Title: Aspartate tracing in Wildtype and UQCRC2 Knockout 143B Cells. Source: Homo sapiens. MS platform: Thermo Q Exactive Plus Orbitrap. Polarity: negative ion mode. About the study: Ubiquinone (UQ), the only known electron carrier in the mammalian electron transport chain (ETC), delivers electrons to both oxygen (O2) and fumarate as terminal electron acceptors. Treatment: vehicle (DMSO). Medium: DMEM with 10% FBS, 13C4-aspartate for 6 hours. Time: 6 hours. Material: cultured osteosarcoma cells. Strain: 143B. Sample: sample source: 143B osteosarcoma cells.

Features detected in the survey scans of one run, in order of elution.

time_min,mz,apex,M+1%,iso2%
12.63,163.061,9.3e4,-,-
12.63,105.044,9.2e4,-,-
12.63,130.040,9.0e4,-,-
12.63,118.040,8.2e4,-,-
12.63,134.035,8.0e4,-,-
12.63,133.051,7.3e4,-,-
12.63,175.061,7.2e4,-,-
12.63,150.066,6.6e4,-,-
12.63,147.066,6.5e4,-,-
12.63,187.061,4.8e4,-,-
12.63,144.056,4.8e4,-,-
12.63,186.078,4.4e4,-,-
12.63,164.070,4.1e4,-,-
12.63,116.034,3.7e4,-,-
12.63,108.019,3.7e4,-,-
12.63,82.040,3.7e4,-,-
12.63,105.054,3.4e4,-,-
12.63,118.050,2.8e4,-,-
12.63,154.061,2.8e4,-,-
12.63,113.034,2.7e4,-,-
12.63,163.075,2.7e4,-,-
12.63,195.102,2.3e4,-,-
12.63,186.121,2.2e4,-,-
12.66,83.024,1.4e5,-,-
12.66,122.035,1.1e5,-,-
12.66,136.050,9.4e4,-,-
12.66,203.088,8.7e4,-,-
12.66,92.024,8.1e4,-,-
12.66,137.034,5.8e4,-,-
12.66,265.044,5.4e4,-,-
12.66,162.066,4.2e4,-,-
12.66,81.044,3.7e4,-,-
12.66,131.089,3.3e4,-,-
12.66,99.019,3.1e4,-,-
12.66,111.080,2.9e4,-,-
12.66,177.091,2.9e4,-,-
12.66,126.030,2.7e4,-,-
12.66,243.081,2.6e4,-,-
12.66,265.057,4.9e4,-,-
12.68,152.071,3.5e4,-,-
12.68,141.018,2.7e4,-,-
12.71,118.008,3.0e4,-,-
12.71,204.088,2.3e4,-,-
12.73,146.100,3.9e4,-,-
12.73,108.020,3.7e4,-,-
12.73,139.039,3.3e4,-,-
12.73,133.065,3.1e4,-,-
12.73,120.044,2.9e4,-,-
12.73,115.919,2.9e4,-,-
12.73,239.129,2.4e4,-,-
12.73,185.077,2.4e4,-,-
12.75,122.043,3.0e4,-,-
12.75,185.090,2.8e4,-,-
12.75,91.930,2.5e4,-,-
12.78,175.024,3.6e4,-,-
12.78,88.003,3.2e4,-,-
12.78,130.058,2.7e4,-,-
12.78,140.034,2.5e4,-,-
12.78,187.107,2.3e4,-,-
12.80,110.023,1.6e5,-,-
12.80,196.061,4.1e4,-,-
12.80,189.077,3.1e4,-,-
12.80,97.064,2.6e4,-,-
12.83,150.055,3.1e4,-,-
12.83,113.096,2.3e4,-,-
12.83,241.054,6.3e4,12,29
12.83,440.008,6.3e4,30,-
12.83,447.942,4.9e4,-,-
12.83,440.021,3.8e4,12,-
12.85,306.065,9.2e4,-,-
12.85,284.041,7.1e4,-,-
12.85,444.942,3.9e4,-,-
12.85,461.990,3.7e4,-,-
12.85,131.089,2.8e4,-,-
12.85,214.189,2.4e4,-,-
12.85,129.037,2.2e4,-,-
12.86,305.062,3.7e4,-,-
12.86,663.112,2.6e4,-,-
12.86,462.004,2.2e4,-,-
12.88,342.031,8.0e4,-,-
12.88,358.018,4.2e4,-,-
12.88,133.065,3.4e4,-,-
12.88,84.008,2.9e4,-,-
12.88,441.943,2.8e4,-,-
12.88,417.993,2.7e4,-,-
12.88,119.034,2.7e4,-,-
12.88,424.001,2.3e4,-,-
12.88,446.943,2.2e4,-,-
12.88,364.013,3.8e4,21,-
12.88,364.026,3.1e4,21,-
12.90,94.992,1.5e5,-,-
12.90,324.075,9.6e4,12,-
12.90,216.051,9.0e4,-,-
12.90,172.061,5.2e4,-,-
12.90,323.072,4.4e4,-,-
12.90,233.030,4.2e4,-,-
12.90,445.941,3.7e4,-,-
12.90,116.933,3.5e4,-,-
12.90,144.073,3.3e4,-,-
12.90,158.081,3.3e4,-,-
12.90,186.157,3.3e4,-,-
12.90,144.065,3.1e4,-,-
12.90,186.084,2.9e4,-,-
12.90,156.110,2.9e4,-,-
12.90,128.070,2.5e4,-,-
12.92,159.526,3.7e4,-,-
12.92,125.899,3.2e4,-,-
12.92,211.170,2.8e4,-,-
12.92,156.138,2.6e4,-,-
12.92,109.064,2.5e4,-,-
12.95,150.001,3.5e4,-,-
12.95,217.853,3.2e4,-,-
12.95,255.251,2.4e4,-,-
12.95,294.831,7.4e4,28,10
12.97,209.008,1.2e5,-,-
12.97,126.055,3.2e4,-,-
12.97,111.080,2.6e4,-,-
13.00,135.894,2.0e5,-,-
13.00,165.018,1.3e5,-,-
13.00,137.891,5.7e4,-,-
13.00,127.050,4.9e4,-,-
13.00,122.035,4.8e4,-,-
13.00,175.061,3.8e4,-,-
13.00,125.899,3.7e4,-,-
13.00,150.066,3.7e4,-,-
13.00,125.034,3.3e4,-,-
13.00,611.144,2.5e4,-,-
13.00,139.112,2.4e4,-,-
13.02,132.899,6.3e4,-,-
13.02,157.116,6.1e4,-,-
13.02,105.044,4.1e4,-,-
13.02,144.055,2.4e4,-,-
13.02,168.910,2.4e4,-,-
13.02,273.891,2.2e4,-,-
13.05,211.170,2.5e4,-,-
13.07,270.888,3.0e4,-,-
13.09,133.990,4.0e4,-,-
13.09,108.020,3.6e4,-,-
13.09,116.932,3.0e4,-,-
13.09,130.058,2.3e4,-,-
13.12,125.899,3.8e4,-,-
13.12,158.892,2.7e4,-,-
13.12,164.107,2.7e4,-,-
13.12,141.018,2.6e4,-,-
13.12,179.055,2.5e4,-,-
13.12,149.060,2.3e4,-,-
13.14,113.034,2.5e4,-,-
13.17,164.071,3.8e4,-,-
13.17,152.071,2.9e4,-,-
13.17,186.157,2.9e4,-,-
13.17,92.020,2.7e4,-,-
13.19,170.081,3.7e4,-,-
13.19,72.008,2.9e4,-,-
13.19,158.943,2.6e4,-,-
13.19,126.091,2.4e4,-,-
13.19,144.065,2.4e4,-,-
13.19,198.923,2.4e4,-,-
13.21,157.116,7.0e4,-,-
13.21,114.055,3.9e4,-,-
13.21,116.933,3.3e4,-,-
13.24,193.046,3.7e4,-,-
13.24,156.138,3.0e4,-,-
13.24,157.131,2.7e4,-,-
13.24,315.033,2.6e4,-,-
13.24,156.077,2.5e4,-,-
13.24,165.055,2.5e4,-,-
13.24,154.050,2.4e4,-,-
13.24,119.034,2.3e4,-,-
13.26,293.063,4.7e4,-,-
13.26,160.050,4.4e4,-,-
13.26,187.061,4.3e4,-,-
13.26,172.062,3.6e4,-,-
13.26,202.072,3.1e4,-,-
13.26,198.077,3.0e4,-,-
13.26,235.078,3.0e4,-,-
13.26,176.082,2.9e4,-,-
13.26,201.077,2.4e4,-,-
13.26,120.044,2.3e4,-,-
13.26,122.043,2.3e4,-,-
13.26,228.088,2.3e4,-,-
13.26,172.097,2.3e4,-,-
13.29,132.055,1.9e5,-,-
13.29,145.050,1.3e5,-,-
13.29,122.035,9.4e4,-,-
13.29,148.050,9.3e4,-,-
13.29,134.035,9.0e4,-,-
13.29,136.050,8.8e4,-,-
13.29,121.051,8.4e4,-,-
13.29,131.035,8.0e4,-,-
13.29,118.040,8.0e4,-,-
13.29,195.085,7.3e4,-,-
13.29,157.116,6.8e4,-,-
13.29,130.040,6.5e4,-,-
13.29,175.061,6.2e4,-,-
13.29,107.024,5.0e4,-,-
13.29,213.084,4.9e4,-,-
13.29,133.051,4.8e4,-,-
13.29,149.046,4.6e4,-,-
13.29,133.039,4.4e4,-,-
13.29,162.066,3.8e4,-,-
